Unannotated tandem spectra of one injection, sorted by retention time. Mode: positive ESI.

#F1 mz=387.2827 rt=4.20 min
Intermediate (10-30%): 315.6563,347.1259,347.2871
Dominant (30-100%): 52.9908,109.0609,271.1949,302.0268,337.0152,340.9240,347.0258

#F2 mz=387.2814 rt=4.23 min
Intermediate (10-30%): 95.0454,97.0558,105.0786,108.0937,116.0507,119.0864,302.0121,348.1264
Dominant (30-100%): 271.2133,387.2834

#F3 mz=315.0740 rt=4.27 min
Intermediate (10-30%): 288.1120,289.0659,295.1555
Dominant (30-100%): 95.0802,296.1420,299.2834

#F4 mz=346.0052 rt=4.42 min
Intermediate (10-30%): 99.0872,113.1083,114.1121,131.9688,134.9681,258.0273,303.0227
Dominant (30-100%): 97.0688,112.0966,302.0179

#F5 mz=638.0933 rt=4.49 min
Minor (0-10%): 113.1055,160.0605,347.0022
Intermediate (10-30%): 132.0649,294.1026
Dominant (30-100%): 293.0965

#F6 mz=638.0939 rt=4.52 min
Minor (0-10%): 114.0570,160.0573,295.0892,347.4120,430.9230,591.1317
Intermediate (10-30%): 132.0639,294.0933,347.0099
Dominant (30-100%): 293.0936

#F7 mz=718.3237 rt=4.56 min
Intermediate (10-30%): 115.0462,130.0395,346.0048,351.1174,406.1460,429.0037,554.2524,572.2422,604.5132
Dominant (30-100%): 718.3343

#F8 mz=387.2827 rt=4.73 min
Intermediate (10-30%): 121.0548,269.9939,337.0057,357.0214
Dominant (30-100%): 97.0614,98.0620,105.0720,107.0944,109.0740,282.8425

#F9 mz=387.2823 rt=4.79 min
Intermediate (10-30%): 93.0648,97.0654,106.0596,109.0620,110.0665,271.1980,309.0049,312.0193,371.1844
Dominant (30-100%): 387.2835

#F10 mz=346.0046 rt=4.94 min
Intermediate (10-30%): 97.0773,99.9401,102.9626,113.1005,114.9559,115.9883,258.0345
Dominant (30-100%): 112.0965,302.0197,303.0223

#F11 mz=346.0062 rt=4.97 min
Minor (0-10%): 185.7881
Intermediate (10-30%): 97.0747,132.9429,171.0251,261.0099,303.0293,340.6814
Dominant (30-100%): 112.0965,258.0273,302.0171

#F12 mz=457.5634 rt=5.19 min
Dominant (30-100%): 112.0974,269.1204,276.1609,326.1346,327.1624,341.2397,389.2686,392.9167,413.7036,417.2177

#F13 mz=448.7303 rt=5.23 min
Dominant (30-100%): 110.0606,125.0665,269.1466,295.1574,296.1264,297.1441,303.1736,381.2177,409.2196,426.2481

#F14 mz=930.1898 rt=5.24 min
Intermediate (10-30%): 315.0730,348.0289,368.9814,639.0741,691.0251,738.0058,873.0334
Dominant (30-100%): 161.0775,293.0976,640.0804

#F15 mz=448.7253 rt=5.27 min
Dominant (30-100%): 95.0553,110.0655,111.0630,162.0624,296.1309,303.1784,335.0907,343.1486,387.2818,409.2227

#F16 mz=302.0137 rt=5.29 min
Minor (0-10%): 130.0785,181.9550,266.1733,284.7781,295.0967
Intermediate (10-30%): 89.0537,285.1667
Dominant (30-100%): 133.0826,283.1690,284.1689

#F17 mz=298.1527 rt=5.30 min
Minor (0-10%): 98.0872,104.0378,107.0633,134.0841,283.0233,283.9140,284.1792
Dominant (30-100%): 103.0353,133.0822,283.1733

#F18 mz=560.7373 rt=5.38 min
Dominant (30-100%): 120.0829,133.0663,293.1021,294.1012,297.1199,315.1324,343.1256,397.2113,462.1758,484.2182

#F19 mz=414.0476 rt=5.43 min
Dominant (30-100%): 110.0868,112.9791,124.0162,124.9999,126.0099,258.0143,285.0097,286.9973,324.0619,414.0520

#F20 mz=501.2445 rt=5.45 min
Dominant (30-100%): 261.0915,291.1181,317.6656,361.1748,363.1586,372.1733,389.2398,428.7145,468.7601,491.7533

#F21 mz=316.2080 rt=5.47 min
Minor (0-10%): 95.0842,103.0352,103.0862,115.0360,128.1020,297.1497
Intermediate (10-30%): 123.1125
Dominant (30-100%): 102.0875,316.2098

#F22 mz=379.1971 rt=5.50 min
Intermediate (10-30%): 103.0504,112.0807,324.1489,328.6729,329.1788,334.1859,371.2119
Dominant (30-100%): 116.0693,120.0759,333.1880

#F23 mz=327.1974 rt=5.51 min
Minor (0-10%): 251.1494
Intermediate (10-30%): 89.0474,134.0868,177.1163,276.1742,283.1720,285.1686,285.3034
Dominant (30-100%): 133.0826,327.1965

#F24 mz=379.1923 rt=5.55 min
Intermediate (10-30%): 103.0500,112.0848,288.1755,328.6740,330.6714,331.1709,333.1967,371.1785
Dominant (30-100%): 116.0677,120.0806

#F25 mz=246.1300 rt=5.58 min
Minor (0-10%): 94.0633,96.0750,106.0583,117.0510,118.0635,119.0607,204.1144
Intermediate (10-30%): 105.0473,228.1110
Dominant (30-100%): 104.0472

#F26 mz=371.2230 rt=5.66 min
Intermediate (10-30%): 89.0518,120.0789,125.1297,177.1014,283.1707,316.7392,327.2139,328.2133
Dominant (30-100%): 133.0843,371.2252

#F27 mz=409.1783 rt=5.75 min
Minor (0-10%): 349.1845
Dominant (30-100%): 407.1873,409.1810

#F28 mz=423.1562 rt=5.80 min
Dominant (30-100%): 112.0732,287.1798,311.2562,332.1199,344.0256,358.1918,365.1625,383.1981,411.1622,421.1523

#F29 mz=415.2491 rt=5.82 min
Intermediate (10-30%): 44.9990,89.0495,103.0358,265.1618,283.1682,284.1747,371.2340
Dominant (30-100%): 133.0812,327.1982,415.2473

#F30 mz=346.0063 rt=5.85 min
Intermediate (10-30%): 95.0806,97.0739,99.0919,113.0100,328.2015,332.7159
Dominant (30-100%): 112.0964,302.0156,303.0150,327.1963

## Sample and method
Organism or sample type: Homo sapiens
MS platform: micrOTOF-Q II
Study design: Metabolomics and lipidomics of cells infected with SARS-CoV-2 to find biomarkers of the inflammatory condition.
Method: HPLC-MS, micrOTOF-Q II
Dataset: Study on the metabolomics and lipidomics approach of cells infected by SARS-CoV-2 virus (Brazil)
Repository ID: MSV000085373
